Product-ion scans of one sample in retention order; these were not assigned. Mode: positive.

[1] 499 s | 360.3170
95.0509:21 103.0211:24 105.0376:999 106.0420:54 122.0666:173 123.0721:34 256.2481:32 360.3172:282

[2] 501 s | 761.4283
184.0504:615 341.1978:442 369.1941:867 384.2175:359 385.1547:934 427.2008:200 428.2093:973 429.2151:276 699.4232:350 759.4476:999

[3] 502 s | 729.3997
184.0507:106 321.3018:30 357.1920:21 385.1881:17 427.2030:20 505.2865:26 669.3782:290 670.3800:144 671.3856:32 729.3987:999

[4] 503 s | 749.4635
184.0507:992 185.0550:76 313.1695:28 361.2617:95 392.2834:34 445.2142:999 446.2184:241 746.6070:68 747.6125:31 749.4638:495

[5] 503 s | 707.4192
133.0733:366 239.1617:584 257.1718:320 267.1572:506 285.1737:522 295.1560:681 313.1690:999 314.1697:277 331.1782:362 705.4496:215

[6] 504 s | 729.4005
184.0505:491 321.3007:214 325.2615:102 385.1869:128 399.2043:70 427.2029:66 669.3817:338 670.3810:129 727.4149:86 729.3992:999

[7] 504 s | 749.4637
184.0506:999 185.0541:77 361.2636:109 427.2052:62 428.2045:35 445.2139:189 446.2162:60 563.4647:43 746.6088:50 749.4633:116

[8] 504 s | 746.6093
184.0507:999 185.0536:60 341.1970:101 342.2034:20 367.1764:33 427.2030:196 428.2054:42 445.2127:139 563.4681:34 746.6039:59

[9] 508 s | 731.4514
184.0501:469 321.3037:196 325.2590:59 339.2773:72 399.2071:260 400.2110:81 428.2100:66 428.3676:99 729.4160:205 731.4525:999

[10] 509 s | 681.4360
351.1807:71 369.1935:247 429.2191:204 621.4075:75 622.4177:63 678.4375:62 678.5671:89 679.4006:246 679.4734:62 681.4357:999

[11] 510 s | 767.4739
184.0507:999 185.0545:38 491.2576:95 492.2608:32 517.2734:72 767.4739:615

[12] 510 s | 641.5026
260.2212:455 262.2377:230 334.2989:203 498.4626:743 499.4645:275 500.4761:384 516.4747:999 517.4774:422 518.4908:290 520.5051:181

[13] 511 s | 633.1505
223.0437:21 262.2400:41 357.0583:61 486.4605:43 487.4656:22 488.4684:20 504.4728:20 505.4752:46 631.4683:21 633.1505:999

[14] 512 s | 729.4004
184.0508:79 321.3017:36 335.1505:47 357.1940:78 395.1769:42 505.2878:64 669.3779:528 670.3827:224 671.3865:61 729.3993:999

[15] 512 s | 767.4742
184.0506:999 185.0548:54 321.3035:23 491.2582:79 517.2748:46 709.5095:23 767.4740:339

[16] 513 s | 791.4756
86.0610:29 104.0745:30 146.9553:42 184.0506:999 515.2591:66 517.2704:30 607.5070:32 731.4977:100 732.5018:34 791.4759:218

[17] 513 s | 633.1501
262.2386:148 263.2458:87 266.2311:99 465.3350:119 486.4644:135 487.4611:136 504.4761:127 505.4777:211 631.4514:92 633.1495:999

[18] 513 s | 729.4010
184.0506:133 321.3028:57 357.1940:108 395.1779:82 399.2060:54 505.2882:72 669.3764:602 670.3820:254 671.3904:54 729.4003:999

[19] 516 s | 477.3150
137.0722:37 153.0281:194 154.0331:45 165.0668:132 184.0512:59 184.8727:47 253.0522:38 365.1816:185 475.4134:41 477.3158:999

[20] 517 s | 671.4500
262.2372:53 355.1776:211 356.1828:47 373.1896:43 415.2031:58 528.5064:60 546.5225:52 611.4301:116 612.4279:53 671.4500:999

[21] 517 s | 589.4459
169.0763:458 171.0921:370 187.0886:297 195.0962:307 197.0730:384 213.1065:851 231.1205:482 297.1720:999 315.1827:763 587.5515:577

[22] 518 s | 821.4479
184.0509:999 185.0541:70 445.2144:67 603.4973:86 759.5348:165 760.5341:66 763.5149:65 818.6065:84 819.6092:74 821.4478:827

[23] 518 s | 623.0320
331.9420:109 393.9621:226 413.9699:138 415.9654:127 455.9816:186 475.9881:224 477.9847:352 540.0034:951 558.0147:299 623.0316:999

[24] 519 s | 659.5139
262.2371:702 263.2408:122 296.2445:211 350.2952:63 486.4664:95 516.4753:863 517.4789:331 534.4857:999 535.4882:396 536.4904:74

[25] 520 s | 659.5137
262.2370:782 263.2399:181 296.2463:202 486.4646:106 498.4612:79 516.4742:857 517.4785:356 518.4831:77 534.4847:999 535.4894:391

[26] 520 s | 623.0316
393.9622:177 413.9709:112 415.9648:105 455.9819:156 475.9886:157 477.9852:303 540.0030:679 541.0065:93 558.0151:243 623.0318:999

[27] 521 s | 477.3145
125.0304:153 135.0157:81 153.0286:490 154.0331:52 171.0414:370 172.0446:60 305.1588:109 365.1841:229 417.2900:138 477.3130:999

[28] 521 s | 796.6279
104.0743:38 184.0508:999 185.0546:64 477.3149:28 517.2739:198 518.2772:84 793.4904:775 794.4940:443 796.6260:69

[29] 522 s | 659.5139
262.2377:664 263.2403:154 296.2447:166 350.2938:73 486.4642:70 516.4749:851 517.4782:328 534.4852:999 535.4880:415 657.4346:137

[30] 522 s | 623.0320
393.9626:194 413.9694:125 415.9643:101 455.9822:150 475.9890:170 477.9849:326 540.0041:829 541.0075:97 558.0165:291 623.0315:999

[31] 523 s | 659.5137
245.2094:75 262.2371:736 263.2407:169 296.2457:199 486.4619:107 516.4747:855 517.4778:340 534.4858:999 535.4894:427 657.4343:121

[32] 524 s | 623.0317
331.9427:93 393.9615:155 413.9694:115 415.9657:94 455.9818:129 475.9894:150 477.9846:282 540.0040:753 558.0144:252 623.0317:999

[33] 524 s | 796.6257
104.0740:36 124.9703:25 184.0508:999 185.0547:67 491.2567:54 543.2931:23 793.4892:266 794.4924:153 796.6246:72

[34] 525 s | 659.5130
262.2369:716 263.2399:142 296.2441:147 498.4659:73 516.4743:885 517.4766:338 534.4858:999 535.4888:334 536.4931:72 657.4337:94

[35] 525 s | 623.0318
331.9419:90 393.9623:137 413.9687:103 415.9653:104 455.9825:130 475.9895:154 477.9854:327 540.0043:814 558.0142:264 623.0313:999

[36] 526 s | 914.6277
104.0743:384 184.0513:223 257.2131:117 280.2494:190 510.3896:227 554.4922:193 639.2775:131 910.7165:711 911.7231:999 912.7262:486

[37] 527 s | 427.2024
85.0620:36 109.0713:43 119.0553:38 184.0513:74 184.8678:62 215.1217:31 287.2272:31 367.1782:791 368.1818:190 427.2020:999

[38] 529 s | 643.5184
262.2369:584 263.2390:185 280.2489:264 500.4783:885 501.4834:305 502.4905:249 518.4896:999 519.4911:410 520.5043:330 522.5190:146

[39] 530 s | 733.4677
184.0501:147 321.3026:57 357.1541:41 361.2636:34 369.1940:207 370.1951:49 429.2170:117 430.2177:27 673.4467:51 733.4668:999

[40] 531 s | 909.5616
104.0748:48 184.0534:16 207.9790:18 653.3113:36 659.3621:74 660.3609:21 727.5829:12 851.5719:24 852.5632:12 909.5611:999

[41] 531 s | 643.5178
262.2368:664 263.2404:126 264.2506:88 280.2492:286 500.4783:999 501.4818:360 502.4900:145 518.4894:915 519.4944:371 520.5013:174

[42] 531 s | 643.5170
262.2374:650 263.2389:132 280.2494:242 500.4787:999 501.4831:374 502.4922:147 518.4909:939 519.4944:398 520.5002:165 522.5201:85

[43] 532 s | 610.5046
84.9928:91 95.0511:40 109.0699:55 151.1222:76 165.1393:43 193.1383:89 257.2300:36 295.1777:324 296.1801:66 610.5037:999

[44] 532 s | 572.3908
202.1027:85 248.1105:154 249.1160:41 266.1224:143 400.2372:147 460.2632:219 461.2669:60 512.3680:150 513.3683:48 572.3904:999

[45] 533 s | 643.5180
262.2376:671 263.2406:135 280.2483:234 281.2525:64 500.4792:963 501.4817:369 502.4900:87 518.4901:999 519.4937:385 520.5007:114

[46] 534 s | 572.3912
202.1006:99 220.1129:61 248.1118:205 266.1238:279 288.1047:69 317.1599:49 400.2385:148 460.2623:180 512.3685:196 572.3903:999

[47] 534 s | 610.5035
84.9927:145 95.0537:52 151.1197:65 175.1225:52 193.1369:113 194.1426:51 257.2327:56 295.1763:514 608.6681:58 610.5038:999

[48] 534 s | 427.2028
119.0543:48 131.0579:51 145.0758:72 184.0494:111 184.8649:51 295.1583:44 367.1785:999 368.1831:124 369.1843:43 427.2039:849

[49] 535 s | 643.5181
262.2372:649 263.2403:134 280.2487:235 500.4787:980 501.4824:373 502.4874:78 518.4897:999 519.4925:360 520.4966:83 625.5068:51

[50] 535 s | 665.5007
129.9738:171 147.9868:776 538.5146:317 539.5197:103 540.4731:869 541.4774:367 542.4802:70 558.4832:893 559.4867:310 665.4994:999

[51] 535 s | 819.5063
104.0745:76 146.9546:93 184.0506:999 635.5411:88 759.5336:337 760.5361:127 798.5931:74 816.6017:287 817.6078:169 819.5098:276

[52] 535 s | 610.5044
84.9925:123 95.0524:58 109.0685:49 165.1393:60 175.1263:64 193.1374:175 257.2310:65 295.1760:452 296.1810:131 610.5040:999

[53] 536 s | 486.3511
123.0126:70 179.1193:86 184.0459:59 184.8660:60 321.3043:67 374.2220:223 375.2238:79 483.3277:72 484.4642:66 486.3520:999

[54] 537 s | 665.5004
129.9742:163 147.9868:837 538.5179:240 539.5217:91 540.4726:877 541.4756:310 542.4802:79 558.4841:906 559.4872:345 665.5004:999

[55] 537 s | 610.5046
84.9929:209 144.0739:74 151.1217:73 165.1392:59 193.1374:197 257.2304:75 295.1768:458 296.1794:109 297.1907:75 610.5036:999

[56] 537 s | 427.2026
107.0550:37 124.9687:37 171.0903:41 184.0492:44 239.1623:34 267.1577:32 367.1790:999 368.1827:213 369.1909:40 427.2025:808

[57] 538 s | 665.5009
129.9733:154 147.9867:762 538.5159:215 539.5197:62 540.4724:823 541.4766:307 558.4846:841 559.4861:334 560.4937:58 665.5007:999

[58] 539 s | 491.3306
148.0942:14 267.0735:26 379.1989:208 380.2039:65 381.2138:31 409.1228:13 491.3312:999

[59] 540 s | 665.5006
129.9735:151 147.9868:797 300.2767:54 538.5159:183 540.4727:758 541.4756:351 542.4801:69 558.4838:875 559.4891:317 665.4999:999

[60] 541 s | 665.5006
129.9744:181 147.9866:867 538.5182:255 539.5212:101 540.4732:846 541.4760:360 558.4839:985 559.4871:407 560.4932:70 665.5001:999

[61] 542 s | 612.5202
84.9928:152 144.0743:36 177.1402:56 195.1525:72 239.2191:35 257.2313:44 297.1930:258 298.1961:45 610.5030:95 612.5192:999

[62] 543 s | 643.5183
262.2370:728 263.2405:144 280.2488:278 281.2528:56 500.4789:999 501.4825:394 502.4869:67 518.4897:947 519.4935:367 520.4963:64

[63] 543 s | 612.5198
84.9927:158 144.0745:37 177.1405:51 195.1527:66 239.2199:31 257.2308:34 297.1923:233 298.1963:50 610.5016:44 612.5192:999

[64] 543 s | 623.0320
331.9445:91 393.9632:164 413.9689:123 415.9657:108 455.9826:174 475.9894:158 477.9834:322 540.0035:879 558.0140:290 623.0311:999

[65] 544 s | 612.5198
84.9928:183 144.0749:48 177.1403:80 195.1526:89 239.2191:34 257.2301:36 297.1929:234 298.1953:44 610.5030:37 612.5200:999

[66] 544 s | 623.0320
331.9428:115 393.9627:220 413.9701:131 415.9656:141 455.9820:194 475.9883:182 477.9845:313 540.0032:898 558.0147:266 623.0319:999

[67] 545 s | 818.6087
146.9551:247 184.0506:846 613.5546:157 635.5405:339 636.5423:167 759.5327:999 760.5356:490 798.5950:197 816.6012:642 818.6084:768

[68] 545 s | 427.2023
84.9943:39 105.0359:35 152.9768:34 154.9742:50 184.0497:159 203.0809:59 367.1777:999 368.1786:241 369.1901:36 427.2035:991

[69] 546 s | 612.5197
84.9927:193 95.0519:22 144.0747:47 177.1407:69 195.1525:78 239.2197:34 257.2323:46 297.1925:245 298.1955:54 612.5195:999

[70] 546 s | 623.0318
393.9618:155 413.9706:93 415.9650:85 455.9814:158 475.9891:162 477.9842:276 540.0031:751 541.0049:94 558.0161:235 623.0310:999

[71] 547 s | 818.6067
146.9551:269 184.0510:988 613.5578:162 635.5360:364 636.5421:167 759.5339:999 760.5370:567 798.5882:195 816.6031:730 818.6080:974

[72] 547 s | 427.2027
86.0613:41 104.0730:38 149.0712:39 158.9389:38 184.0512:163 184.8666:80 367.1778:999 368.1796:156 369.1873:62 427.2003:779

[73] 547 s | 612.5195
84.9929:186 144.0747:42 177.1404:58 195.1529:75 239.2194:37 257.2314:45 297.1923:244 298.1960:47 356.2695:23 612.5193:999

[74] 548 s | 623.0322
207.1538:111 393.9619:188 413.9689:133 415.9657:105 455.9814:162 475.9913:146 477.9847:312 540.0038:868 558.0140:324 623.0312:999

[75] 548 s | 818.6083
146.9555:196 184.0508:884 613.5585:134 635.5374:255 636.5382:125 759.5336:999 760.5370:505 761.5400:128 816.6030:538 818.6064:717

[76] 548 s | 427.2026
86.0605:56 124.9752:39 131.0556:32 184.0491:140 184.8682:76 335.1481:43 367.1786:933 368.1805:127 369.1861:68 427.2024:999

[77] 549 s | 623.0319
331.9419:90 393.9633:171 413.9683:113 415.9650:125 455.9823:178 475.9883:186 477.9845:339 540.0037:829 558.0158:256 623.0314:999

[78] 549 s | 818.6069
146.9550:354 184.0506:884 613.5524:170 635.5375:322 759.5341:999 760.5374:536 761.5383:154 798.5925:136 816.6042:479 818.6077:883

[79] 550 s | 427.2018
90.9423:41 124.9670:32 184.0499:150 184.8670:65 203.0825:52 239.1545:29 269.1717:35 367.1773:849 368.1792:220 427.2018:999

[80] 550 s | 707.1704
355.0600:89 356.0611:82 358.0573:74 361.2632:105 448.2452:89 704.4687:113 704.5859:164 705.4724:93 705.5877:81 707.1714:999

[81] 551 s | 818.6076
146.9553:377 184.0504:999 613.5548:142 635.5364:300 636.5385:133 759.5343:978 760.5354:535 798.5919:155 816.6027:535 818.6059:813

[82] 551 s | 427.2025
145.0751:61 184.0511:73 184.8665:51 197.1097:36 295.1536:61 367.1783:953 368.1866:193 369.1816:74 385.1919:45 427.2019:999

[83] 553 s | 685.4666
169.9707:28 369.1945:169 370.1985:39 387.2036:33 429.2189:88 430.2214:26 625.4443:56 682.6027:25 683.5997:21 685.4671:999

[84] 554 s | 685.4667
297.1706:11 329.2003:20 369.1944:190 370.1965:40 387.2062:23 429.2183:93 430.2218:21 625.4450:56 626.4486:24 685.4669:999

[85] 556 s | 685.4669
213.1084:15 329.1999:18 369.1944:238 370.1978:58 387.2054:31 429.2187:108 430.2229:26 625.4437:76 626.4470:25 685.4665:999

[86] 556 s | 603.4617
195.0992:532 197.0750:980 213.1053:614 225.0583:691 279.1597:999 297.1691:942 311.1883:498 329.1992:834 493.2699:772 601.4362:481

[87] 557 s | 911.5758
104.0748:113 184.0483:59 259.1526:59 415.1694:87 471.2340:118 518.3466:51 527.2966:170 581.2414:71 659.3629:51 911.5771:999

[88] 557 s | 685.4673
313.1628:18 356.1860:31 369.1938:208 370.1985:57 387.2055:29 429.2182:108 430.2200:25 625.4415:64 626.4450:25 685.4661:999

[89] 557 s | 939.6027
341.2925:6 415.1686:5 472.2375:7 528.3028:6 582.2341:5 681.5850:29 682.5915:14 937.5861:12 939.6017:999

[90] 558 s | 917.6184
415.1683:999 416.1713:283 471.2325:930 472.2367:306 527.2974:974 528.3008:337 563.2250:241 581.2371:332 619.2908:214 637.3019:228

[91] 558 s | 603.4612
197.0714:186 207.0451:321 213.1078:231 225.0565:999 279.1606:212 297.1730:269 329.1994:275 433.2491:180 493.2730:816 545.3789:452

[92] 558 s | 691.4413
193.0992:157 251.0760:256 269.0875:146 313.1651:427 356.1840:999 356.2213:302 357.1886:270 688.4785:762 689.4809:388 691.4409:586

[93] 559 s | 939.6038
207.9808:10 341.2932:12 645.2169:9 661.4075:9 681.5829:42 682.5834:18 774.5544:35 775.5569:17 937.5939:17 939.6027:999

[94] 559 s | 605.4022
161.0357:41 207.0445:87 225.0566:279 353.1994:49 433.2513:84 493.2733:112 545.3813:182 546.3815:62 603.4026:97 605.4016:999

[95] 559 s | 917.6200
305.9672:519 415.1679:739 471.2337:620 527.2972:718 528.3027:241 563.2267:201 625.2220:999 626.2240:247 643.2291:370 774.5516:370

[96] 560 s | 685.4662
313.1662:427 356.1860:893 356.2234:220 357.1931:102 369.1932:145 429.2166:230 628.4553:135 682.5965:112 683.5027:105 685.4668:999

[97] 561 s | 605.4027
207.0454:92 225.0573:371 353.1984:195 433.2501:120 493.2727:87 545.3804:268 546.3839:69 602.4390:124 603.4009:591 605.4031:999

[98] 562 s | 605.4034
207.0446:149 225.0569:401 353.1984:390 433.2497:110 493.2733:100 545.3769:241 546.3813:99 602.4385:268 603.4016:797 605.4030:999

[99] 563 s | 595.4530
255.1417:14 313.1867:59 325.2014:11 339.1835:18 341.1992:36 342.2057:12 592.4305:19 592.6754:15 593.4169:17 595.4534:999

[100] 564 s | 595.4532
313.1850:51 325.1998:53 339.1809:47 341.1982:68 342.2010:23 343.2079:17 592.6741:38 593.4130:34 593.6785:18 595.4527:999

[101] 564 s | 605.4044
207.0434:58 225.0567:179 353.1985:397 354.2009:56 490.3094:124 491.3149:80 545.3807:64 602.4401:590 603.4014:999 605.4029:649

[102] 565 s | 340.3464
74.0235:76 88.0404:60 97.0674:68 100.0431:83 102.0571:69 121.0681:69 174.0773:57 296.3170:194 338.3290:131 340.3467:999

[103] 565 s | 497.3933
109.0346:14 147.0960:9 181.0271:10 184.8669:8 309.0959:17 365.1592:11 366.1593:9 427.2073:9 494.5574:13 497.3927:999

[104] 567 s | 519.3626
253.0223:32 295.1028:23 309.0919:21 365.1583:27 407.2337:246 408.2335:46 500.4847:36 501.4864:21 517.3818:146 519.3635:999

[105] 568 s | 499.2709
109.0330:256 153.0280:93 158.9385:39 181.0274:999 184.8676:65 390.2463:57 391.2515:72 485.3358:51 497.3942:339 499.2699:381

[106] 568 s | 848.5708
85.0660:108 184.0501:999 305.1980:151 309.3024:88 631.5297:398 632.5326:208 663.5566:183 665.5861:138 667.6036:603 668.6049:195

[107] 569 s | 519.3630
237.1281:58 280.2470:15 295.1008:20 407.2321:224 408.2388:44 463.2952:11 475.3257:12 500.4763:30 517.3838:521 519.3627:999

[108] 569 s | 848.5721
85.0648:97 184.0504:999 305.1997:115 631.5305:380 632.5281:161 663.5545:186 664.5602:114 665.5875:131 667.6014:545 668.6063:148

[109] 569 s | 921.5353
305.9672:252 625.2222:999 626.2256:456 627.2208:387 628.2230:129 643.2310:489 644.2360:226 645.2352:161 918.5516:121 921.5373:128

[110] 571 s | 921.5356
305.9670:233 625.2213:999 626.2253:390 627.2206:332 643.2326:434 644.2333:172 645.2355:136 903.5281:125 919.5375:108 921.5368:154

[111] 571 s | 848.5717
85.0662:103 184.0510:999 305.1982:148 631.5292:290 632.5333:157 663.5548:144 665.5897:153 667.6027:620 668.6104:201 845.5949:80

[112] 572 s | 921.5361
305.9682:202 625.2225:999 626.2256:454 627.2196:367 628.2187:129 643.2319:396 644.2296:189 645.2310:141 903.5223:106 918.5414:102

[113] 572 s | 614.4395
297.1912:35 327.1800:34 357.1895:33 371.2108:28 390.1812:48 502.3093:226 503.3112:59 595.4333:40 612.5193:241 614.4388:999

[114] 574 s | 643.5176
262.2378:717 263.2405:135 264.2515:113 280.2488:314 500.4797:989 501.4830:392 502.4928:205 518.4894:999 519.4940:401 520.5030:207

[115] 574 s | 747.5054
184.0509:999 185.0539:61 491.2570:73 497.3041:172 498.3094:45 744.5933:48 745.5967:34 747.5051:920

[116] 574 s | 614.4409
84.9928:108 297.1916:110 327.1833:146 359.2193:89 390.1829:55 502.3079:251 503.3162:62 611.4622:91 612.5186:517 614.4403:999

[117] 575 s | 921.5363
305.9689:132 625.2216:999 626.2242:449 627.2200:412 628.2277:110 643.2305:445 644.2330:217 645.2290:136 903.5235:112 921.5352:110

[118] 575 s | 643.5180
262.2367:627 263.2412:99 264.2524:116 280.2490:300 500.4797:999 501.4834:359 502.4901:214 518.4896:970 519.4944:406 520.5023:188

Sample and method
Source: Sarcophyton glaucum
Instrument: maXis
Preparation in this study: Dried coral extracted with dichloromethane-methanol (1:1); reverse phase C18 LC, ESI positive, maXis QTOF; technical replicates and duplicate injections; internal standard added.
Extract: dichloromethane-methanol (1:1)
Method: C18 reverse phase, ESI positive, maXis
Material: soft coral crude extract
Setting: Peleliu
Strain: S. glaucum clade F
Latitude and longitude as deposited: 6.98 N, 134.22 E
Dataset: Sarcophyton coral samples from Palau
Keywords: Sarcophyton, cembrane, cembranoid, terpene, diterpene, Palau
